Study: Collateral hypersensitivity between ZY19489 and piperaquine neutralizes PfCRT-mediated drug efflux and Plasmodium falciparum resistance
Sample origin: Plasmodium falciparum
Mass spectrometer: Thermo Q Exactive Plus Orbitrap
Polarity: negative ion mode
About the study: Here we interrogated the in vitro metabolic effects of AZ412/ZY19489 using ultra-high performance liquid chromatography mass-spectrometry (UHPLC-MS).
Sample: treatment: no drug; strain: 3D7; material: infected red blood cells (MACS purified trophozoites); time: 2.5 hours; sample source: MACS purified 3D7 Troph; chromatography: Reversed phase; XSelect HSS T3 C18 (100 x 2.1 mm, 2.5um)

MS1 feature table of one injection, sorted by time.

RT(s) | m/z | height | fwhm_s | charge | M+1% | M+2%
71 | 336.972 | 8.6e4 | 12 | - | - | -
71 | 210.000 | 8.2e4 | 13 | - | - | -
71 | 145.098 | 5.5e4 | 12 | - | - | -
72 | 238.995 | 4.8e5 | 17 | 1 | 7 | 9
72 | 731.015 | 4.5e5 | 8 | 1 | 21 | 8
72 | 169.049 | 3.5e5 | 24 | - | - | -
72 | 537.018 | 1.8e5 | 19 | 1 | 17 | -
72 | 582.982 | 1.6e5 | 9 | 1 | 16 | -
72 | 251.052 | 1.1e5 | 23 | - | - | -
72 | 333.055 | 1.1e5 | 18 | - | - | -
72 | 552.992 | 8.7e4 | 15 | - | - | -
72 | 158.989 | 8.4e4 | 19 | - | - | -
72 | 292.004 | 7.3e4 | 10 | - | - | -
72 | 723.028 | 5.8e4 | 4 | - | - | -
72 | 764.030 | 5.7e4 | 7 | - | - | -
72 | 497.062 | 5.3e4 | 9 | - | - | -
72 | 140.778 | 5.2e4 | 14 | 3 | 42 | -
72 | 500.979 | 1.2e5 | 10 | 1 | 19 | -
72 | 634.996 | 7.3e4 | 14 | - | - | -
73 | 291.008 | 4.4e5 | 23 | - | - | -
73 | 248.187 | 1.1e5 | 84 | - | - | -
73 | 102.056 | 1.0e5 | 10 | - | - | -
73 | 250.167 | 2.5e5 | 4 | 1 | 13 | -
73 | 173.105 | 2.4e5 | 5 | 1 | 8 | -
73 | 154.063 | 1.3e5 | 5 | - | - | -
73 | 236.066 | 8.6e4 | 5 | - | - | -
73 | 337.112 | 6.8e4 | 5 | - | - | -
74 | 255.108 | 1.2e5 | 5 | - | - | -
74 | 184.060 | 7.7e4 | 4 | - | - | -
75 | 299.007 | 1.0e5 | 5 | - | - | -
75 | 381.010 | 5.5e4 | 5 | - | - | -
76 | 217.004 | 2.6e5 | 6 | 1 | 8 | -
77 | 186.039 | 1.9e5 | 3 | - | - | -
77 | 156.028 | 1.2e5 | 3 | - | - | -
77 | 295.053 | 5.7e4 | 3 | - | - | -
78 | 227.066 | 2.9e5 | 3 | - | - | -
78 | 213.050 | 2.5e5 | 3 | - | - | -
78 | 309.069 | 7.0e4 | 3 | - | - | -
78 | 104.036 | 1.7e5 | 4 | - | - | -
78 | 401.099 | 1.1e5 | 3 | - | - | -
78 | 155.002 | 9.8e4 | 6 | - | - | -
78 | 364.117 | 7.0e4 | 3 | - | - | -
78 | 113.036 | 6.1e4 | 4 | - | - | -
78 | 284.099 | 5.6e4 | 8 | - | - | -
79 | 405.144 | 1.9e5 | 3 | - | - | -
79 | 305.080 | 9.6e4 | 3 | - | - | -
79 | 391.128 | 8.8e4 | 2 | - | - | -
79 | 335.070 | 7.2e4 | 4 | - | - | -
79 | 369.146 | 1.5e5 | 4 | - | - | -
79 | 513.147 | 6.1e4 | 6 | - | - | -
80 | 735.273 | 1.3e5 | 8 | 1 | 30 | -
80 | 340.199 | 9.7e4 | 39 | - | - | -
80 | 309.212 | 5.7e4 | 65 | - | - | -
81 | 238.089 | 2.4e5 | 8 | - | - | -
81 | 238.092 | 2.1e5 | 8 | - | - | -
81 | 713.291 | 2.1e5 | 6 | 1 | 26 | 16
82 | 130.051 | 1.8e5 | 8 | - | - | -
82 | 118.051 | 1.7e5 | 8 | - | - | -
82 | 237.086 | 2.0e5 | 7 | - | - | -
83 | 89.024 | 4.5e5 | 4 | 1 | 4 | -
83 | 237.117 | 8.8e4 | 7 | - | - | -
84 | 241.093 | 4.3e5 | 7 | 1 | 9 | -
84 | 113.025 | 3.5e5 | 7 | 1 | 5 | -
84 | 119.035 | 3.0e5 | 7 | - | - | -
84 | 143.035 | 2.7e5 | 8 | 1 | 8 | -
84 | 225.062 | 2.4e5 | 11 | 1 | 9 | -
84 | 325.126 | 2.3e5 | 8 | 1 | 14 | -
84 | 101.025 | 2.1e5 | 10 | - | - | -
84 | 359.121 | 1.3e5 | 5 | - | - | -
84 | 658.258 | 1.2e5 | 9 | 1 | 28 | -
84 | 131.035 | 1.0e5 | 8 | - | - | -
84 | 320.076 | 9.2e4 | 13 | - | - | -
84 | 227.078 | 8.4e4 | 10 | - | - | -
84 | 149.046 | 7.8e4 | 8 | - | - | -
84 | 226.057 | 6.9e4 | 7 | - | - | -
84 | 161.046 | 4.9e5 | 8 | 1 | 7 | -
84 | 327.142 | 8.2e4 | 5 | - | - | -
85 | 371.138 | 1.8e5 | 6 | - | - | -
86 | 369.122 | 1.0e5 | 7 | - | - | -
86 | 321.081 | 8.0e4 | 11 | - | - | -
86 | 422.145 | 6.4e4 | 13 | - | - | -
87 | 378.112 | 1.5e5 | 13 | - | - | -
88 | 294.120 | 7.6e4 | 4 | - | - | -
89 | 151.062 | 1.1e5 | 5 | - | - | -
90 | 223.083 | 3.6e5 | 5 | 1 | 8 | -
90 | 401.161 | 1.1e5 | 4 | - | - | -
90 | 237.099 | 5.6e4 | 9 | - | - | -
91 | 163.062 | 3.9e5 | 4 | 1 | 7 | -
91 | 420.159 | 2.5e5 | 15 | 1 | 11 | -
91 | 209.067 | 8.0e4 | 5 | - | - | -
91 | 373.166 | 7.0e4 | 4 | - | - | -
91 | 305.080 | 6.9e4 | 9 | - | - | -
92 | 156.991 | 1.3e5 | 12 | - | - | -
92 | 223.021 | 8.8e4 | 12 | - | - | -
92 | 225.099 | 8.5e4 | 6 | - | - | -
92 | 165.077 | 5.6e4 | 5 | - | - | -
92 | 130.944 | 5.5e4 | 8 | - | - | -
93 | 324.084 | 9.7e4 | 14 | - | - | -
93 | 127.002 | 9.0e4 | 66 | - | - | -
93 | 198.075 | 5.3e4 | 18 | - | - | -
95 | 222.015 | 1.2e5 | 17 | - | - | -
97 | 425.147 | 6.1e4 | 12 | - | - | -
98 | 168.043 | 5.0e5 | 15 | - | - | -
98 | 228.065 | 3.3e5 | 15 | 1 | 8 | -
100 | 323.079 | 1.6e5 | 13 | - | - | -
107 | 134.048 | 2.0e5 | 322 | - | - | -
109 | 214.182 | 3.3e5 | 216 | - | - | -
116 | 217.004 | 4.8e5 | 128 | - | - | -
126 | 116.929 | 3.1e5 | 38 | - | - | -
126 | 148.044 | 4.6e5 | 12 | - | - | -
127 | 219.144 | 7.3e4 | 53 | - | - | -
130 | 149.047 | 6.6e4 | 59 | - | - | -
135 | 415.185 | 7.3e4 | 6 | 1 | 22 | -
140 | 239.130 | 6.8e4 | 72 | - | - | -
155 | 239.130 | 7.0e4 | 59 | - | - | -
157 | 132.013 | 5.4e4 | 4 | - | - | -
159 | 300.128 | 7.7e4 | 104 | - | - | -
161 | 116.929 | 4.2e5 | 45 | - | - | -
161 | 212.091 | 1.3e5 | 25 | 1 | 10 | -
161 | 387.119 | 7.2e4 | 20 | - | - | -
175 | 226.076 | 9.3e4 | 24 | - | - | -
175 | 198.075 | 7.0e4 | 26 | - | - | -
179 | 219.144 | 6.4e4 | 13 | - | - | -
187 | 219.144 | 6.4e4 | 7 | - | - | -
194 | 116.929 | 5.4e5 | 135 | - | - | -
196 | 189.052 | 6.8e4 | 8 | - | - | -
205 | 202.988 | 1.4e5 | 114 | - | - | -
205 | 239.033 | 5.2e4 | 15 | - | - | -
218 | 244.014 | 9.3e4 | 21 | - | - | -
219 | 337.064 | 6.0e4 | 17 | - | - | -
220 | 147.043 | 7.2e4 | 11 | - | - | -
222 | 183.971 | 5.8e4 | 9 | - | - | -
222 | 128.036 | 3.2e5 | 12 | - | - | -
222 | 293.100 | 2.3e5 | 9 | 1 | 13 | -
222 | 102.056 | 2.1e5 | 13 | 1 | 6 | -
222 | 245.972 | 1.4e5 | 10 | - | - | -
222 | 478.100 | 5.7e4 | 9 | - | - | -
222 | 204.943 | 5.5e4 | 14 | - | - | -
223 | 331.047 | 1.2e5 | 14 | 1 | 13 | -
226 | 228.050 | 1.4e5 | 22 | 1 | 9 | -
227 | 168.028 | 8.0e4 | 22 | - | - | -
228 | 239.130 | 7.3e4 | 68 | - | - | -
229 | 214.034 | 6.1e4 | 25 | - | - | -
237 | 219.144 | 6.8e4 | 86 | - | - | -
242 | 229.083 | 3.0e5 | 11 | 1 | 10 | -
254 | 137.041 | 4.6e5 | 15 | - | - | -
255 | 287.050 | 6.9e4 | 11 | - | - | -
256 | 214.034 | 9.5e4 | 18 | - | - | -
269 | 141.056 | 1.9e5 | 367 | - | - | -
269 | 239.130 | 7.0e4 | 24 | - | - | -
280 | 219.144 | 5.8e4 | 21 | - | - | -
298 | 219.144 | 5.3e4 | 4 | - | - | -
302 | 219.144 | 5.3e4 | 5 | - | - | -
304 | 239.130 | 6.8e4 | 14 | - | - | -
310 | 239.130 | 7.8e4 | 11 | - | - | -
319 | 219.144 | 5.3e4 | 6 | - | - | -
321 | 116.929 | 4.3e5 | 46 | - | - | -
325 | 241.013 | 6.4e4 | 17 | - | - | -
326 | 300.128 | 6.2e4 | 76 | - | - | -
329 | 219.144 | 5.3e4 | 8 | - | - | -
331 | 239.130 | 7.9e4 | 5 | - | - | -
331 | 225.114 | 6.7e4 | 351 | - | - | -
336 | 239.129 | 7.5e4 | 4 | - | - | -
337 | 219.144 | 6.4e4 | 13 | - | - | -
343 | 239.130 | 8.0e4 | 11 | - | - | -
345 | 219.144 | 6.2e4 | 5 | - | - | -
349 | 239.130 | 8.1e4 | 4 | - | - | -
352 | 239.130 | 7.9e4 | 4 | - | - | -
357 | 239.130 | 8.4e4 | 5 | 1 | 18 | -
357 | 219.144 | 6.2e4 | 12 | - | - | -
372 | 239.130 | 5.7e4 | 3 | 1 | 18 | -
376 | 239.130 | 6.8e4 | 14 | - | - | -
387 | 425.082 | 1.8e5 | 8 | 1 | 12 | 8
388 | 158.939 | 8.7e4 | 83 | - | - | -
389 | 239.130 | 5.9e4 | 5 | - | - | -
392 | 260.060 | 5.8e4 | 9 | - | - | -
393 | 246.075 | 7.7e4 | 9 | 1 | 14 | -
399 | 232.976 | 8.7e4 | 68 | 1 | 9 | -
399 | 239.130 | 5.6e4 | 10 | - | - | -
400 | 425.082 | 2.0e5 | 6 | 1 | 13 | 8
401 | 547.123 | 8.2e4 | 10 | 1 | 20 | -
402 | 267.074 | 8.2e4 | 5 | 1 | 13 | -
405 | 135.030 | 5.4e4 | 7 | - | - | -
408 | 146.966 | 6.1e4 | 20 | - | - | -
420 | 467.036 | 5.5e4 | 9 | - | - | -
423 | 247.094 | 4.0e5 | 9 | 1 | 11 | -
424 | 245.044 | 9.8e4 | 7 | - | - | -
425 | 206.086 | 7.0e4 | 5 | - | - | -
426 | 234.976 | 6.6e4 | 30 | - | - | -
427 | 202.988 | 1.6e5 | 176 | - | - | -
427 | 127.002 | 8.4e4 | 29 | - | - | -
428 | 155.002 | 5.0e5 | 73 | 1 | 3 | 4
428 | 249.979 | 1.6e5 | 129 | - | - | -
428 | 383.116 | 1.2e5 | 7 | 1 | 16 | -
428 | 105.017 | 8.9e4 | 26 | - | - | -
430 | 291.990 | 1.0e5 | 27 | - | - | -
430 | 223.021 | 5.4e4 | 28 | - | - | -
431 | 96.970 | 5.3e5 | 2 | - | - | -
432 | 211.002 | 2.5e5 | 7 | 1 | 6 | -
433 | 264.161 | 5.4e4 | 5 | - | - | -
